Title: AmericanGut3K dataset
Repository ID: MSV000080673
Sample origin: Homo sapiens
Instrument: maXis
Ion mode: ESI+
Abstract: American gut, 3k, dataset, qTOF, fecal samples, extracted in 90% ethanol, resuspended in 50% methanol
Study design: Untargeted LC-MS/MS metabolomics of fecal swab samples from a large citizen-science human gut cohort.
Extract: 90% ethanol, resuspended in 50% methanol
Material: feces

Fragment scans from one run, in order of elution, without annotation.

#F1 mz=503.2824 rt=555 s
mz	97.064	140.961	173.010	286.816	324.802	353.081	353.229	399.231	427.292	445.240	457.278	458.236	458.279	459.686	481.950	501.338	501.371	503.283
relative abundance	0.04	0.07	0.06	0.04	0.05	0.04	0.05	0.07	0.05	0.04	0.17	0.06	0.06	0.07	0.04	0.11	0.10	1.00

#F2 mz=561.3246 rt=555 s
mz	89.058	142.126	281.292	282.281	283.283	299.305	309.327	310.311	311.318	312.237	327.335	415.125	415.228	441.351	559.380	559.521	559.811	561.327
relative abundance	0.03	0.03	0.14	0.82	0.10	0.09	0.05	1.00	0.09	0.03	0.16	0.03	0.06	0.03	0.32	0.06	0.05	0.35

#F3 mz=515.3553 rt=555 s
mz	159.054	178.882	190.898	205.084	256.265	265.018	271.260	290.167	290.829	334.011	353.085	368.774	512.330	512.503	513.270	513.358	513.510	515.358
relative abundance	0.09	0.06	0.07	0.06	0.14	0.08	0.06	0.06	0.15	0.06	0.06	0.06	0.07	0.09	0.09	0.18	0.26	1.00

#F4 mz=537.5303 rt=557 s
mz	87.043	123.110	130.033	223.060	274.179	281.266	281.296	281.735	282.280	283.022	283.259	283.280	287.020	299.304	371.139	493.865	534.583	534.695
relative abundance	0.22	0.08	0.08	0.07	0.10	0.11	0.42	0.07	1.00	0.08	0.09	0.21	0.07	0.14	0.07	0.09	0.10	0.07

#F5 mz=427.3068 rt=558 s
mz	90.975	117.091	202.889	207.064	260.888	340.782	361.044	383.333	386.035	420.902	427.306
relative abundance	0.15	0.06	0.05	0.06	0.06	0.06	0.06	0.08	0.04	0.05	1.00

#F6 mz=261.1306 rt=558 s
mz	189.076	216.891	231.898	249.911	261.131
relative abundance	0.06	0.05	0.09	0.08	1.00

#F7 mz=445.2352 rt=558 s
mz	113.056	138.053	149.053	160.014	180.102	204.117	249.111	309.131	341.194	361.229	368.972	398.373	399.238	427.354	428.779	443.331
relative abundance	0.13	0.19	0.20	0.20	0.13	0.16	0.11	0.19	0.52	0.11	0.13	0.13	0.21	0.11	0.20	1.00

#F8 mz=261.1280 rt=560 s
mz	111.080	190.871	203.183	206.868	226.888	243.878	261.131
relative abundance	0.05	0.06	0.05	0.04	0.05	0.04	1.00

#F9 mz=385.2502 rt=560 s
mz	83.087	150.135	156.135	244.078	321.321	324.319	328.810	338.341	339.344	341.205	341.393	383.185	383.276	383.313
relative abundance	0.16	0.29	0.21	0.13	0.14	0.16	0.25	0.27	0.31	0.12	0.20	0.17	1.00	0.17

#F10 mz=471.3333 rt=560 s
mz	130.065	140.072	145.005	233.122	284.117	388.764	426.285	449.067	468.363	469.300	469.332	471.330
relative abundance	0.05	0.06	0.05	0.03	0.04	0.05	0.04	0.04	0.03	0.03	0.04	1.00

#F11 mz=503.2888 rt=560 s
mz	111.119	168.077	250.085	269.218	284.818	293.281	339.238	357.226	415.233	437.169	457.280	458.277	478.718	501.333	503.287
relative abundance	0.10	0.06	0.07	0.13	0.07	0.05	0.07	0.09	0.05	0.07	0.10	0.13	0.04	0.15	1.00

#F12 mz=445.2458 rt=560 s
mz	147.070	205.191	241.243	277.150	295.194	300.152	353.816	359.029	381.468	399.231	400.239	400.794	401.215	440.375	443.290	443.337	443.377	445.241
relative abundance	0.04	0.04	0.10	0.06	0.04	0.07	0.04	0.24	0.06	0.20	0.05	0.03	0.04	0.03	0.27	0.55	0.04	1.00

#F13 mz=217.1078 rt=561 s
mz	118.034	170.154	198.149	217.108
relative abundance	0.09	0.12	0.06	1.00

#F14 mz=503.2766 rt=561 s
mz	107.968	119.956	121.069	225.145	226.855	262.890	287.958	345.134	367.211	371.034	415.299	440.459	442.185	457.249	458.218	458.279	501.349	501.376
relative abundance	0.35	0.50	0.34	0.45	0.27	0.42	0.39	0.34	0.37	0.37	0.40	0.45	0.27	0.66	0.32	0.37	0.94	1.00

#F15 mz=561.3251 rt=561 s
mz	241.041	281.294	282.277	299.313	309.330	310.312	313.799	327.330	340.275	345.243	476.303	514.393	515.320	559.384	559.439	559.516	559.555	561.321
relative abundance	0.04	0.12	0.26	0.08	0.07	1.00	0.04	0.06	0.04	0.06	0.05	0.05	0.07	0.60	0.05	0.10	0.06	0.73

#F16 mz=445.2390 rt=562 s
mz	117.091	138.057	149.056	177.072	225.046	276.045	284.818	307.197	332.004	344.950	371.236	399.236	400.233	429.027	443.079	443.148	443.330	445.234
relative abundance	0.09	0.07	0.06	0.07	0.06	0.06	0.06	0.04	0.06	0.07	0.07	0.14	0.05	0.04	0.06	0.07	0.87	1.00

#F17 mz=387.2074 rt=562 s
mz	115.963	189.145	191.002	225.050	226.046	283.148	295.188	297.132	303.296	315.089	329.809	338.346	339.345	340.291	345.182	358.889	385.250	385.353
relative abundance	0.19	0.12	0.22	0.12	0.13	0.15	0.14	0.13	0.17	0.18	0.15	0.20	0.16	0.11	0.15	0.31	1.00	0.15

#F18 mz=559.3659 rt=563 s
mz	87.048	123.051	145.087	161.101	190.898	191.909	233.111	280.174	281.271	283.090	454.133	499.159	515.295	515.352	517.326	538.533	556.390	557.428
relative abundance	0.47	0.74	0.56	0.72	0.91	0.60	1.00	0.58	0.63	0.54	0.51	0.56	0.51	0.63	0.54	0.58	0.60	0.77

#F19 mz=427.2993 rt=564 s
mz	137.061	155.087	156.137	157.032	179.151	187.180	198.993	227.219	229.055	311.295	325.176	329.163	363.235	384.202	404.750	425.215	425.385	427.302
relative abundance	0.07	0.04	0.06	0.04	0.04	0.06	0.06	0.05	0.06	0.04	0.05	0.05	0.05	0.05	0.05	0.05	0.11	1.00

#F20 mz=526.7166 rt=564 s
mz	87.044	89.061	123.115	162.901	190.900	191.900	208.906	217.050	227.206	271.259	327.204	349.258	361.022	377.144	437.055	484.920	524.320	524.586
relative abundance	0.09	0.07	0.10	0.09	1.00	0.19	0.09	0.09	0.08	0.07	0.11	0.14	0.08	0.07	0.07	0.08	0.09	0.09

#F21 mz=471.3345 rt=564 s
mz	86.093	137.008	177.126	197.063	248.907	293.716	353.154	355.976	427.809	435.025	468.346	469.283	469.345
relative abundance	1.00	0.76	0.97	0.91	0.58	1.00	0.64	0.67	0.61	0.64	0.79	0.58	0.58

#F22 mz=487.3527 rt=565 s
mz	115.977	205.080	208.002	246.841	251.200	306.173	318.839	321.244	323.184	328.193	385.809	484.387	485.312	485.366	487.352
relative abundance	0.05	0.07	0.06	0.09	0.06	0.06	0.08	0.07	0.08	0.06	0.08	0.06	0.06	0.11	1.00

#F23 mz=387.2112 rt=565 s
mz	80.946	139.149	151.152	198.917	207.046	268.092	322.330	341.193	342.200	363.803	385.257	385.358
relative abundance	0.18	0.27	0.29	0.41	0.31	0.24	0.22	0.23	0.43	0.18	1.00	0.18

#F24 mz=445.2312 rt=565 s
mz	97.062	107.969	203.178	205.109	213.007	233.073	277.140	293.804	295.181	319.052	329.138	333.180	355.201	399.247	404.971	443.299	443.331	443.532
relative abundance	0.11	0.11	0.11	0.11	0.10	0.09	0.10	0.12	0.11	0.10	0.11	0.12	0.11	0.10	0.11	0.48	1.00	0.10

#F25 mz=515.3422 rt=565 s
mz	127.017	157.049	157.105	180.060	183.056	183.204	191.894	209.982	284.265	285.173	313.138	348.990	391.748	392.178	454.211	501.091	503.116	513.366
relative abundance	0.71	1.00	0.59	0.54	0.98	0.63	0.68	0.93	0.83	0.61	0.59	0.56	0.56	0.66	0.63	0.63	0.56	0.63

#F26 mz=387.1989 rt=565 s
mz	109.067	225.043	239.163	336.321	338.343	339.346	340.353	341.189	341.703	342.765	343.038	351.155	371.227	383.976	385.259	387.197
relative abundance	0.04	0.05	0.04	0.03	0.05	0.04	0.06	0.09	0.05	0.04	0.04	0.06	0.06	0.04	0.45	1.00

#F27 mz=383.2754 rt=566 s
mz	79.002	127.024	153.120	189.021	216.924	219.113	261.259	264.261	268.009	301.120	322.324	338.337	339.335	381.299	381.332	383.276
relative abundance	0.12	0.08	0.10	0.07	0.08	0.07	0.09	0.05	0.06	0.07	0.07	0.20	0.08	0.05	0.05	1.00

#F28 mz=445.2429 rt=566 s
mz	123.108	140.069	223.873	282.157	302.970	341.943	342.197	360.019	399.230	399.258	400.233	401.101	414.861	442.363	443.289	443.336	445.240
relative abundance	0.05	0.06	0.04	0.03	0.07	0.05	0.03	0.06	0.09	0.06	0.04	0.05	0.04	0.05	0.20	0.38	1.00

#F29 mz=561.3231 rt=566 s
mz	87.042	121.068	132.986	168.079	282.279	284.288	299.307	310.280	310.311	311.325	515.249	515.316	516.321	559.226	559.381	559.434	559.520	561.324
relative abundance	0.05	0.06	0.06	0.06	0.50	0.05	0.15	0.08	0.61	0.11	0.06	0.13	0.13	0.07	1.00	0.14	0.16	0.95

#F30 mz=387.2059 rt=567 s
mz	115.959	118.082	151.151	158.107	233.127	283.152	295.182	327.191	339.331	341.192	342.191	367.216	371.229	372.359	372.709	385.255	385.298	387.201
relative abundance	0.03	0.03	0.04	0.03	0.03	0.02	0.03	0.04	0.03	0.08	0.03	0.03	0.02	0.04	0.03	0.14	0.09	1.00

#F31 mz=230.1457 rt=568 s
mz	84.047	148.093	150.068	173.096	180.919	182.967	189.115	190.899	203.141	212.109
relative abundance	0.58	1.00	0.82	0.89	0.40	0.38	0.45	0.78	0.44	0.42

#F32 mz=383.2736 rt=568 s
mz	81.059	92.994	117.092	142.084	167.071	177.160	191.177	208.221	270.274	279.103	298.800	315.210	333.825	338.344	339.342	363.124	381.286	383.274
relative abundance	0.10	0.09	0.07	0.09	0.07	0.12	0.09	0.08	0.07	0.08	0.07	0.11	0.08	0.21	0.19	0.07	0.10	1.00

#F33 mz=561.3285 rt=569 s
mz	80.947	90.972	118.084	127.144	190.903	205.064	233.187	268.268	281.293	282.280	310.307	327.341	457.264	515.318	559.276	559.382	559.518	561.326
relative abundance	0.05	0.06	0.05	0.07	0.16	0.05	0.05	0.05	0.08	0.41	0.40	0.13	0.05	0.22	0.07	1.00	0.30	0.91

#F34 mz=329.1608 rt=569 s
mz	80.948	111.120	184.963	238.869	244.120	283.153	284.154	284.795	329.158
relative abundance	0.06	0.10	0.08	0.05	0.06	0.07	0.07	0.09	1.00

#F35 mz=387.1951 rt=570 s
mz	161.126	221.105	234.266	287.265	313.115	327.000	333.151	338.343	339.351	341.192	371.220	385.256	385.287	387.198
relative abundance	0.06	0.04	0.08	0.05	0.06	0.05	0.06	0.07	0.05	0.08	0.04	0.20	0.12	1.00

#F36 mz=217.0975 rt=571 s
mz	136.060	143.944	177.067
relative abundance	1.00	0.62	0.46

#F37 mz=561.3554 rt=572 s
mz	124.983	150.063	204.877	263.195	281.292	282.282	283.343	309.325	310.308	343.778	399.207	469.105	515.339	516.323	537.362	559.132	559.391	559.519
relative abundance	0.08	0.06	0.06	0.06	0.16	0.20	0.06	0.10	0.51	0.08	0.06	0.07	0.07	0.11	0.07	0.07	1.00	0.52

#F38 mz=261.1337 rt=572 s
mz	124.085	133.079	155.078	171.165	179.883	199.149	261.130
relative abundance	0.06	0.05	0.04	0.08	0.05	0.06	1.00

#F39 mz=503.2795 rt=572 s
mz	89.058	141.046	158.929	190.905	235.125	247.171	295.099	305.239	333.200	336.253	446.988	457.283	464.979	500.426	501.334	501.390	503.282
relative abundance	0.04	0.05	0.06	0.04	0.06	0.07	0.06	0.06	0.06	0.05	0.09	0.04	0.05	0.06	0.18	0.04	1.00

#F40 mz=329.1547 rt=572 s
mz	81.069	87.046	108.042	132.984	184.178	222.846	269.233	282.811	283.152	284.041	289.868	308.212	309.253	326.957	327.132	327.252	329.156
relative abundance	0.08	0.08	0.13	0.11	0.10	0.06	0.08	0.05	0.08	0.08	0.07	0.08	0.12	0.05	0.07	0.11	1.00

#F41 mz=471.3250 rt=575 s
mz	82.948	87.044	97.025	115.074	158.990	192.898	262.840	270.992	284.816	380.987	400.995	409.229	412.183	446.214	451.279	454.338	468.979	471.331
relative abundance	0.05	0.04	0.04	0.05	0.04	0.05	0.04	0.04	0.07	0.04	0.03	0.04	0.04	0.04	0.05	0.03	0.05	1.00

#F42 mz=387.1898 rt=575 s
mz	161.997	190.998	217.086	257.059	315.184	341.194	342.155	347.037	367.003	371.234	385.214	385.255
relative abundance	0.19	0.12	0.16	0.13	0.19	0.53	0.11	0.25	0.20	0.20	0.17	1.00

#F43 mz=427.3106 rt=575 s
mz	90.975	209.921	227.211	234.125	257.084	317.170	319.306	333.082	341.016	366.237	384.984	387.992	403.304	425.215	425.327
relative abundance	1.00	0.24	0.22	0.21	0.34	0.22	0.21	0.27	0.43	0.22	0.24	0.23	0.45	0.38	0.66

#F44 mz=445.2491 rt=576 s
mz	107.964	176.917	221.133	255.833	295.185	299.157	342.196	354.209	360.014	399.234	400.231	419.272	440.844	443.136	443.205	443.261	443.338	445.245
relative abundance	0.06	0.04	0.06	0.06	0.07	0.05	0.05	0.04	0.05	0.04	0.05	0.04	0.04	0.05	0.05	0.08	0.36	1.00

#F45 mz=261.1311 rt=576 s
mz	113.961	189.091	194.078	200.195	200.868	226.892	246.044	255.891	261.131
relative abundance	0.12	0.06	0.05	0.07	0.04	0.05	0.05	0.06	1.00

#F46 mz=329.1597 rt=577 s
mz	98.985	173.029	196.205	199.075	199.241	229.077	233.058	254.170	271.778	281.905	283.153	295.180	327.335	329.158
relative abundance	0.06	0.05	0.06	0.05	0.07	0.06	0.05	0.06	0.09	0.05	0.16	0.10	0.05	1.00

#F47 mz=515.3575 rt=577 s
mz	81.033	88.080	106.949	140.077	183.060	185.090	190.899	208.921	231.054	281.294	349.183	421.232	466.368	470.351	512.283	512.505	513.525	515.356
relative abundance	0.11	0.07	0.04	0.04	0.04	0.05	0.08	0.05	0.06	0.04	0.04	0.05	0.05	0.05	0.04	0.07	0.08	1.00

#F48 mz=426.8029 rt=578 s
mz	81.031	90.977	161.020	175.132	209.954	258.889	275.203	298.854	320.284	337.123	368.957	374.269	383.848	386.987	424.206	425.127	425.177	425.275
relative abundance	0.35	0.55	0.58	0.33	0.42	0.75	0.42	0.47	0.42	0.42	0.42	0.78	0.35	0.33	0.78	0.55	1.00	0.82

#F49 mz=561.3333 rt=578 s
mz	96.919	155.069	175.135	225.116	282.277	283.286	292.995	299.313	309.327	310.318	393.262	457.276	515.318	520.044	526.198	558.556	559.380	559.516
relative abundance	0.05	0.05	0.10	0.07	0.46	0.05	0.06	0.07	0.08	0.09	0.07	0.05	0.18	0.08	0.06	0.05	1.00	0.66

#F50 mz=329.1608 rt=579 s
mz	90.977	95.014	97.062	118.072	159.965	162.904	176.987	180.916	226.097	227.092	253.082	258.033	260.978	271.134	284.285	284.820	327.154	327.219
relative abundance	1.00	0.49	0.67	0.43	0.37	0.47	0.53	0.53	0.45	0.41	0.41	0.71	0.37	0.57	0.41	0.39	0.45	0.37

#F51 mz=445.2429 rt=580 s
mz	115.961	197.861	205.195	222.199	239.149	276.966	278.118	283.119	308.307	353.223	358.166	399.235	400.242	424.921	429.089	443.298	443.339	445.237
relative abundance	0.04	0.07	0.04	0.05	0.04	0.05	0.07	0.04	0.04	0.04	0.05	0.18	0.05	0.05	0.08	0.14	0.53	1.00

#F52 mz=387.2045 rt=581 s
mz	109.065	204.100	219.071	262.929	339.197	341.189	342.193	370.085	372.239	383.194	385.171	385.252	385.288	387.199
relative abundance	0.03	0.04	0.05	0.05	0.04	0.20	0.04	0.03	0.04	0.04	0.03	0.42	0.13	1.00

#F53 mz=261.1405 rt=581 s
mz	119.083	140.094	165.086	198.183	210.903	213.871	220.166	231.907	236.880	238.909	245.159
relative abundance	0.59	0.69	0.78	0.78	0.56	0.78	0.50	0.75	1.00	0.84	0.81

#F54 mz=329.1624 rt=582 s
mz	91.979	133.969	166.123	205.112	263.871	264.033	283.158	327.254
relative abundance	0.48	0.43	0.43	0.34	0.31	0.29	1.00	0.71

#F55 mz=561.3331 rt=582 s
mz	161.089	175.142	222.227	281.296	282.278	308.284	310.311	331.145	392.207	458.280	469.312	515.313	544.985	555.848	556.178	559.311	559.378	559.519
relative abundance	0.05	0.06	0.08	0.08	0.16	0.06	0.17	0.07	0.06	0.09	0.06	0.10	0.07	0.05	0.06	0.09	1.00	0.63

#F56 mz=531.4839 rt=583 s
mz	99.081	192.898	198.001	206.903	229.186	237.069	253.113	311.129	329.159	336.806	364.036	383.001	396.332	467.124	498.036	528.812	529.409	531.480
relative abundance	0.09	0.10	0.07	0.05	0.05	0.05	0.05	0.05	0.06	0.06	0.08	0.05	0.05	0.05	0.05	0.05	0.09	1.00

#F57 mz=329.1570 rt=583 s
mz	97.065	111.030	158.964	162.904	184.212	190.914	204.990	205.914	226.852	263.886	266.233	278.965	283.155	290.070	312.330	327.228	327.382	329.158
relative abundance	0.05	0.05	0.04	0.07	0.06	0.05	0.04	0.04	0.04	0.06	0.05	0.04	0.04	0.04	0.12	0.07	0.08	1.00

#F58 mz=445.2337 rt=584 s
mz	82.943	135.119	188.119	197.126	235.031	324.145	338.189	341.188	353.223	355.207	381.161	399.230	405.194	442.722	443.125	443.259	443.332	445.240
relative abundance	0.04	0.05	0.04	0.05	0.04	0.06	0.04	0.04	0.06	0.06	0.06	0.07	0.04	0.05	0.05	0.05	0.38	1.00

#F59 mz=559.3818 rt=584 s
mz	87.043	140.070	159.094	185.181	200.125	202.125	224.067	342.780	391.206	457.282	458.002	512.078	515.329	554.178	556.370	556.414	556.873	559.380
relative abundance	0.23	0.04	0.05	0.05	0.05	0.04	0.05	0.06	0.04	0.05	0.05	0.05	0.11	0.05	0.15	0.06	0.05	1.00

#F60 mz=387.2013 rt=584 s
mz	106.043	133.076	153.116	156.136	193.120	208.955	215.061	239.905	283.156	313.927	340.319	341.173	343.166	385.213	385.254	385.320	385.394	387.201
relative abundance	0.03	0.05	0.06	0.04	0.04	0.05	0.06	0.04	0.06	0.04	0.05	0.04	0.03	0.08	0.26	0.05	0.03	1.00
